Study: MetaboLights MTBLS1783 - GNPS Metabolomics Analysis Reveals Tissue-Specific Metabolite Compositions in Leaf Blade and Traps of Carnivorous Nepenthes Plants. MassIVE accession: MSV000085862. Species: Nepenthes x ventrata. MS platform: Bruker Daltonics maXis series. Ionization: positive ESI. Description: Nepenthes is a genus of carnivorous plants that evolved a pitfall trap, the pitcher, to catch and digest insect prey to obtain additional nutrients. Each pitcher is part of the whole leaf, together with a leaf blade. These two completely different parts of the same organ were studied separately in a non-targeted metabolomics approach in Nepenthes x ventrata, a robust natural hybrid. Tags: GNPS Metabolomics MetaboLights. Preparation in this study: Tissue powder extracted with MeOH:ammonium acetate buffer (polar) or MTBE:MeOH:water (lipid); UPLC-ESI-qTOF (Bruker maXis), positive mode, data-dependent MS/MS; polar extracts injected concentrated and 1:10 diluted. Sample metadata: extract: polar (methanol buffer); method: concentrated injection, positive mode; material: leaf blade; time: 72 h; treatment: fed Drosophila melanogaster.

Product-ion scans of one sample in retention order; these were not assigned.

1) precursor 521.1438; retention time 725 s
- m, 5 to 20%: 185.060	192.072	316.073	331.094	361.098	521.140
- s, 20 to 50%: 318.085	360.097
- vs, over 50%: 317.080	359.090

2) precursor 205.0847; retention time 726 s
- m, 5 to 20%: 91.055	144.056	145.064	189.054
- s, 20 to 50%: 115.053	121.028	147.044	174.068
- vs, over 50%: 190.061	205.087

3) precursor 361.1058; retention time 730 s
- m, 5 to 20%: 163.037	269.098	272.082	297.096	301.080	333.115
- s, 20 to 50%: 343.098	344.100	346.085
- vs, over 50%: 361.109

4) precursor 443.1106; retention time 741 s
- m, 5 to 20%: 111.010	139.038	235.076	265.089	293.078
- s, 20 to 50%: 153.017	263.072	292.069	443.116
- vs, over 50%: 291.065

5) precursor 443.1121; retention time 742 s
- m, 5 to 20%: 69.007	119.047	147.043	153.017	237.088	293.081
- s, 20 to 50%: 263.071	292.071	443.114
- vs, over 50%: 291.063

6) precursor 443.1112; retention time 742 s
- m, 5 to 20%: 123.045	147.044	153.020	251.074	264.074	279.064	293.080
- s, 20 to 50%: 292.068	443.113
- vs, over 50%: 291.066

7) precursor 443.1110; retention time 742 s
- m, 5 to 20%: 119.047	123.044	147.043	153.016	179.034	235.076	293.081
- s, 20 to 50%: 292.072	443.111
- vs, over 50%: 291.064

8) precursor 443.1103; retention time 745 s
- m, 5 to 20%: 153.013	163.146	180.032	183.051	185.054	263.068	292.072
- s, 20 to 50%: 123.043	443.112
- vs, over 50%: 291.065

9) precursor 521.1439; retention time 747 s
- m, 5 to 20%: 139.034	300.013	316.070	318.082	319.296	331.096	361.100
- s, 20 to 50%: 317.079	360.094
- vs, over 50%: 359.090

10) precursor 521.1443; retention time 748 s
- m, 5 to 20%: 199.246	316.071	331.098	331.401	357.079	360.094	361.085
- s, 20 to 50%: 318.087
- vs, over 50%: 317.081	359.092

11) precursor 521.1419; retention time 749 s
- w, up to 5%: 123.044	319.110
- m, 5 to 20%: 287.928	318.085	361.098	521.138
- s, 20 to 50%: 316.074	360.096
- vs, over 50%: 317.081	359.092

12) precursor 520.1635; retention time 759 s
- m, 5 to 20%: 303.092	313.095	316.073	360.107	419.078
- s, 20 to 50%: 331.097	357.100	359.093	520.161
- vs, over 50%: 358.106

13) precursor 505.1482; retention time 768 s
- m, 5 to 20%: 97.103	145.105	311.076	315.102	316.070	329.085	342.076	462.102
- s, 20 to 50%: 344.100
- vs, over 50%: 343.097

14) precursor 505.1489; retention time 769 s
- w, up to 5%: 163.042	300.066	314.046	373.071
- m, 5 to 20%: 315.101	345.111	351.062	505.150
- vs, over 50%: 343.096	344.101

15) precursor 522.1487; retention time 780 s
- m, 5 to 20%: 61.030	267.058	315.129	344.087	360.311	362.121	365.056
- s, 20 to 50%: 359.096
- vs, over 50%: 360.099	361.104

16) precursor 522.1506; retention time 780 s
- m, 5 to 20%: 163.041	191.032	333.111	343.101	413.118	491.417
- s, 20 to 50%: 317.080	359.095	361.104
- vs, over 50%: 360.100

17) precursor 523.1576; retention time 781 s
- m, 5 to 20%: 145.047	318.092	333.115	343.098	348.084	359.094	360.685	362.110
- vs, over 50%: 360.097	361.106

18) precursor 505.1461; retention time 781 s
- m, 5 to 20%: 174.128	181.052	235.079	301.097	315.104	345.080	345.111	374.115
- s, 20 to 50%: 344.102
- vs, over 50%: 343.095

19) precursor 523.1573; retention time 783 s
- m, 5 to 20%: 315.098	319.099	333.115	343.093	346.086	359.090	521.258
- s, 20 to 50%: 362.107
- vs, over 50%: 360.099	361.106

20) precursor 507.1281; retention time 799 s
- m, 5 to 20%: 115.957	267.089	289.021	343.087	344.103	345.114	346.085	456.059
- s, 20 to 50%: 317.081
- vs, over 50%: 345.077

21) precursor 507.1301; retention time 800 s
- w, up to 5%: 345.165	346.113	416.083
- m, 5 to 20%: 177.123	321.141	346.078	347.079
- s, 20 to 50%: 317.079	344.105
- vs, over 50%: 345.078

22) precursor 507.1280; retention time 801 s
- m, 5 to 20%: 66.973	139.028	187.074	318.081	343.095	344.104	345.038
- s, 20 to 50%: 317.080	346.081
- vs, over 50%: 345.076

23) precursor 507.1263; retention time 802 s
- w, up to 5%: 136.089	215.086	265.139	346.126
- m, 5 to 20%: 179.051	344.101	345.118
- s, 20 to 50%: 317.079	346.077
- vs, over 50%: 345.076

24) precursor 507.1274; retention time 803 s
- w, up to 5%: 81.033	189.055	319.087	417.100
- m, 5 to 20%: 318.085	343.099	347.085
- s, 20 to 50%: 317.081	346.078
- vs, over 50%: 345.076

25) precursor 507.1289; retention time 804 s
- w, up to 5%: 85.030	227.046	344.868	345.158	347.090	507.134
- m, 5 to 20%: 318.087	346.076
- s, 20 to 50%: 317.080
- vs, over 50%: 345.075

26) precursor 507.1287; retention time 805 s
- w, up to 5%: 309.159	325.076	344.069	344.100
- m, 5 to 20%: 318.081	346.080	347.084	507.125
- s, 20 to 50%: 317.080
- vs, over 50%: 345.076

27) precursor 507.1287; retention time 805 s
- w, up to 5%: 85.028	343.089	344.104	345.043	347.081
- m, 5 to 20%: 318.084	507.129
- s, 20 to 50%: 317.080	346.080
- vs, over 50%: 345.074

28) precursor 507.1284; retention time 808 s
- w, up to 5%: 347.079
- m, 5 to 20%: 318.081
- s, 20 to 50%: 317.082	346.079
- vs, over 50%: 345.075

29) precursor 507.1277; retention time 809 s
- w, up to 5%: 319.080	344.106	347.083	507.132
- m, 5 to 20%: 318.084
- s, 20 to 50%: 317.081	346.081
- vs, over 50%: 345.075

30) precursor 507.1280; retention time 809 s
- w, up to 5%: 318.085	319.084	329.082	344.106
- m, 5 to 20%: 347.085
- s, 20 to 50%: 317.080	346.081
- vs, over 50%: 345.076

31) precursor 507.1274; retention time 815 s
- w, up to 5%: 319.090	507.130
- m, 5 to 20%: 318.085	346.079	347.083
- s, 20 to 50%: 317.081
- vs, over 50%: 345.077

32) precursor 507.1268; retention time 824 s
- w, up to 5%: 347.084	507.126
- m, 5 to 20%: 318.085	346.079
- s, 20 to 50%: 317.081
- vs, over 50%: 345.075

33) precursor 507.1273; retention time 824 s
- w, up to 5%: 347.082	507.128
- m, 5 to 20%: 318.085	346.079
- s, 20 to 50%: 317.081
- vs, over 50%: 345.075

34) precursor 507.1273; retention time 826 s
- w, up to 5%: 347.081	507.128
- m, 5 to 20%: 318.084	346.079
- s, 20 to 50%: 317.079
- vs, over 50%: 345.076

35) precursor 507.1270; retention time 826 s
- w, up to 5%: 347.082	507.130
- m, 5 to 20%: 318.085
- s, 20 to 50%: 317.081	346.078
- vs, over 50%: 345.075

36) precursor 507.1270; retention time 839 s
- w, up to 5%: 136.883	329.900	345.161
- m, 5 to 20%: 318.086	344.106	345.112	347.083
- s, 20 to 50%: 317.081	346.079
- vs, over 50%: 345.075

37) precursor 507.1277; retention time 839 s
- w, up to 5%: 289.083	304.980	343.098	347.090	507.126
- m, 5 to 20%: 318.082	344.101	346.075
- s, 20 to 50%: 317.080
- vs, over 50%: 345.076

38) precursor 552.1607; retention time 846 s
- m, 5 to 20%: 123.045	245.027	331.088	361.979	370.075	476.112	552.157
- s, 20 to 50%: 359.087	390.106
- vs, over 50%: 358.083

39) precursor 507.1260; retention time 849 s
- m, 5 to 20%: 69.032	183.080	277.035	304.029	318.081
- s, 20 to 50%: 317.083	343.100	346.083
- vs, over 50%: 344.106	345.076

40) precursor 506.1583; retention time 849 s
- w, up to 5%: 489.086
- m, 5 to 20%: 93.068	317.085	327.096	343.218	345.113	346.080
- s, 20 to 50%: 343.094
- vs, over 50%: 344.104	345.076

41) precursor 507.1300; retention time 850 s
- m, 5 to 20%: 262.015	301.083	316.194	317.085	325.089	346.078
- s, 20 to 50%: 343.093	345.106
- vs, over 50%: 344.105	345.076

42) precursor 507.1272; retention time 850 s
- m, 5 to 20%: 131.972	317.082	318.085	327.936	330.080	346.080
- s, 20 to 50%: 343.097	345.110
- vs, over 50%: 344.103	345.074

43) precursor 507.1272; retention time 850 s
- m, 5 to 20%: 141.863	163.038	318.081	329.082	346.079	346.113
- s, 20 to 50%: 317.083	343.095	344.104
- vs, over 50%: 345.072

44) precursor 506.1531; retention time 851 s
- m, 5 to 20%: 163.039	315.108	330.137	346.079	346.110	346.156
- s, 20 to 50%: 317.078
- vs, over 50%: 343.099	344.103	345.073

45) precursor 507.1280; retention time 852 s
- m, 5 to 20%: 69.033	287.115	318.080	388.922	496.916
- s, 20 to 50%: 317.081	345.106
- vs, over 50%: 343.097	344.104	345.076

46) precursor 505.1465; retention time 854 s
- m, 5 to 20%: 236.869	317.084	317.110	343.790	343.963	344.152	346.077
- s, 20 to 50%: 345.078
- vs, over 50%: 343.097	344.102

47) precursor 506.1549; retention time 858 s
- w, up to 5%: 85.028	315.101	330.084	345.077	346.112
- s, 20 to 50%: 345.107
- vs, over 50%: 343.096	344.103

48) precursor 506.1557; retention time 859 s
- w, up to 5%: 330.088	346.109
- m, 5 to 20%: 345.108
- s, 20 to 50%: 343.097
- vs, over 50%: 344.103

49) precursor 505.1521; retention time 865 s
- w, up to 5%: 56.924	81.095	103.953	316.104
- m, 5 to 20%: 298.097	315.102	345.077
- s, 20 to 50%: 345.106
- vs, over 50%: 343.095	344.102

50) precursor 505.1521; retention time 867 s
- m, 5 to 20%: 174.130	289.052	344.011	345.075	345.107	353.071	375.452	503.097
- vs, over 50%: 343.095	344.103

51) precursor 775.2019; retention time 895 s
- m, 5 to 20%: 345.195	462.102	463.116	614.155	615.137	624.154
- s, 20 to 50%: 613.146	623.153	775.202
- vs, over 50%: 461.101

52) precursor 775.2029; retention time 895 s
- m, 5 to 20%: 449.111	460.085	462.106	463.114	613.152	615.140
- s, 20 to 50%: 623.155	624.152	775.206
- vs, over 50%: 461.100

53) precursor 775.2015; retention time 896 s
- m, 5 to 20%: 449.103	460.099	614.147	625.153
- s, 20 to 50%: 462.103	613.152	623.151	624.162	775.207
- vs, over 50%: 461.102

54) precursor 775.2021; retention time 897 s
- m, 5 to 20%: 449.105	463.108	614.156	615.157	624.159
- s, 20 to 50%: 462.106	613.149	623.157
- vs, over 50%: 461.102	775.207

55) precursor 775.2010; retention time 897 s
- w, up to 5%: 593.123
- m, 5 to 20%: 460.098	463.107	624.160
- s, 20 to 50%: 462.105	613.152	614.151	623.158	775.203
- vs, over 50%: 461.101

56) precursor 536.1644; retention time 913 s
- m, 5 to 20%: 85.029	218.979	300.060	301.086	343.090	358.078	360.062	373.110	374.117
- vs, over 50%: 342.089

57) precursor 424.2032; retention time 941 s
- m, 5 to 20%: 107.083	144.000	155.068	157.067	201.112	313.255	341.191	399.729
- s, 20 to 50%: 121.099
- vs, over 50%: 424.199

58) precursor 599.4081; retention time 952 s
- m, 5 to 20%: 119.086	133.098	143.085	157.098	171.116	177.093	233.154	507.346
- s, 20 to 50%: 159.118
- vs, over 50%: 599.409

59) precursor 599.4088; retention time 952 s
- m, 5 to 20%: 125.097	143.086	157.100	167.106	195.115
- s, 20 to 50%: 159.116	165.090	209.130	233.151
- vs, over 50%: 599.405

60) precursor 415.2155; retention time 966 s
- m, 5 to 20%: 91.061	133.100	159.115	254.853	285.806	311.842	316.878	330.942
- s, 20 to 50%: 120.088
- vs, over 50%: 119.085
